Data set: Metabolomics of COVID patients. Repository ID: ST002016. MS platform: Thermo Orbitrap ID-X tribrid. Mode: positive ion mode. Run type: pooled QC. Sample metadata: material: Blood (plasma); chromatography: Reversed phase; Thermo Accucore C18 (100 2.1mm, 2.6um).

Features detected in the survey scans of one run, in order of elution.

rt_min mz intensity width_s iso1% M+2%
0.73 117.946 4.3e6 4 - -
0.73 88.953 3.8e6 2 - -
0.73 144.992 1.8e6 4 - -
0.73 99.935 1.8e6 3 - -
0.73 84.960 1.4e8 2 1 1
0.73 102.970 1.7e7 4 1 1
0.73 105.003 1.2e7 4 12 16
0.73 68.982 1.2e7 3 1 14
0.73 132.998 7.4e6 3 2 14
0.73 87.994 6.5e6 4 7 2
0.73 148.976 3.7e6 4 3 -
0.74 86.993 4.8e7 3 1 16
0.74 130.965 2.0e7 3 2 1
0.74 114.988 1.1e7 4 2 13
0.74 214.918 1.1e7 3 3 1
0.74 216.951 7.5e6 3 3 11
0.74 118.943 3.7e6 3 - -
0.74 200.973 3.2e6 3 24 25
0.75 84.960 1.3e8 2 1 1
0.78 90.977 4.3e6 2 - -
0.78 220.935 3.7e6 5 3 1
0.79 84.960 2.9e7 3 - -
0.79 288.922 5.4e6 4 4 3
0.79 272.945 2.3e6 4 10 11
0.80 304.896 2.2e6 4 5 7
0.81 430.914 4.1e6 4 7 2
0.81 362.926 3.9e6 4 5 2
0.81 378.900 2.7e6 4 4 7
0.81 174.938 2.6e6 4 2 7
0.81 446.888 2.5e6 4 7 6
0.82 226.952 3.7e7 4 3 1
0.82 242.925 1.9e7 4 3 7
0.82 90.977 9.4e6 5 1 -
0.82 158.964 8.7e6 5 1 1
0.82 258.899 3.7e6 4 3 12
0.82 122.925 2.7e6 5 - -
0.84 96.922 6.2e6 2 - -
0.84 114.893 2.3e6 2 - -
0.85 216.923 1.4e7 7 2 25
0.85 232.897 1.1e7 7 2 36
0.85 112.896 8.3e6 2 - -
0.85 248.871 3.3e6 7 - -
0.85 82.945 1.9e6 2 - -
0.87 98.919 2.8e6 5 - -
0.88 112.896 9.9e6 5 - -
0.88 96.922 7.9e6 6 - -
0.88 80.948 5.7e6 8 - -
0.88 90.977 4.3e6 4 - -
0.90 83.022 3.6e6 2 - -
0.90 114.893 2.6e6 6 - -
0.91 98.919 2.6e6 3 - -
0.93 134.019 1.8e6 6 - -
0.94 219.027 2.1e7 6 6 6
0.94 83.022 1.0e7 3 1 -
0.94 225.035 4.7e6 4 5 -
0.94 191.040 4.5e6 6 4 -
0.94 104.992 2.3e6 3 - -
0.94 185.042 2.2e6 4 5 -
0.94 207.014 2.0e6 4 5 7
0.94 143.032 1.8e6 5 - -
0.95 203.053 1.4e8 5 7 1
0.95 140.068 1.4e7 2 - -
0.95 156.042 7.4e6 2 - -
0.95 115.037 6.2e6 3 3 -
0.95 184.094 4.5e6 2 - -
0.95 261.048 2.3e6 4 7 7
0.96 104.107 5.1e7 4 6 -
0.96 383.116 5.9e6 4 10 2
0.96 245.075 4.3e6 4 7 -
0.96 175.119 4.2e6 4 6 -
0.96 169.058 3.2e6 4 3 -
0.96 163.116 3.1e6 2 7 -
0.97 162.113 5.4e7 5 5 -
0.97 118.086 4.5e7 2 - -
0.97 76.076 7.2e6 2 3 -
0.97 147.076 5.8e6 4 6 -
0.97 129.066 4.7e6 3 6 -
0.97 148.060 2.0e6 4 5 -
0.97 117.074 1.9e6 2 - -
0.98 136.048 6.2e6 4 4 21
0.98 151.144 4.8e6 3 5 -
0.99 132.077 1.9e7 4 - -
0.99 76.076 8.7e6 3 3 -
0.99 187.058 2.3e6 7 5 -
1.00 118.086 6.4e7 5 5 -
1.00 114.066 5.3e7 2 4 1
1.00 129.066 4.1e6 4 - -
1.01 193.155 1.3e7 5 8 -
1.03 70.065 3.6e6 7 8 -
1.04 116.071 5.5e7 7 6 -
1.04 104.107 1.6e7 4 - -
1.05 98.984 6.2e6 2 - -
1.05 130.109 2.1e6 4 4 -
1.07 217.082 4.1e6 8 7 -
1.08 130.086 6.2e6 3 5 -
1.08 132.102 2.0e6 4 5 -
1.09 118.086 1.9e7 4 - -
1.09 146.118 1.2e7 4 7 -
1.09 138.055 2.9e6 4 7 -
1.09 203.150 2.2e6 4 7 -
